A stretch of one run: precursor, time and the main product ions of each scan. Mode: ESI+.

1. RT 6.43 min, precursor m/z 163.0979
50.0414 3
72.9374 18
100.0245 25
105.0334 22
113.9637 35
118.0347 6
131.9741 20
144.9814 4
163.0978 100

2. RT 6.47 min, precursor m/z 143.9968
56.9653 10
60.9581 9
62.9294 12
70.0128 20
79.0180 100
84.9597 23
88.0232 48
102.9702 2
103.9557 8
121.9661 68
122.0192 6

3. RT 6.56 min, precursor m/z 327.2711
69.0702 4
77.0057 24
95.0158 100
327.2707 31

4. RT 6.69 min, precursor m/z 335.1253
53.0106 5
199.1052 6
240.9604 7
335.1254 100

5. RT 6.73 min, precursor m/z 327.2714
67.0546 3
77.0056 17
81.0699 3
91.1169 3
95.0159 100
295.7273 3
310.3110 12

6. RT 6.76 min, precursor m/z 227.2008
57.0702 6
90.9767 12
177.1864 6
227.2007 100

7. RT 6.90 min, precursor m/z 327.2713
67.0544 2
77.0054 20
95.0159 100
117.0367 2
118.0316 3
150.8670 2
279.2455 3
307.8568 2
327.2699 25

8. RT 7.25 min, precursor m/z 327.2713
77.0058 23
95.0158 100
118.0321 4
191.8102 4
309.2630 4
310.3098 20
327.2716 21

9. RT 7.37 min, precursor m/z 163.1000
72.9375 14
79.0547 2
82.9052 2
100.0244 13
113.9638 47
122.0710 11
123.0788 3
131.9742 16
155.8877 2
160.0034 2
163.0978 100

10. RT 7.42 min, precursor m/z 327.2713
77.0054 28
84.9202 5
95.0159 100
109.0598 4
116.0139 5
117.0363 7
237.0894 6
310.3088 9
325.3606 5
327.2724 31

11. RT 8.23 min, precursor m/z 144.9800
62.9295 18
103.9557 12
121.9662 100
144.9821 4

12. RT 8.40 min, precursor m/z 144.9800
62.9295 17
103.9557 11
121.9662 100
144.9828 4

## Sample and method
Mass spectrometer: Q Exactive
Sample: method: C18 reverse phase, positive mode, Q Exactive; material: standard mix; run type: standard
Data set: CMI - SEED - Cecum Metabolomics
Tags: rat, cecum, SEED, CMI
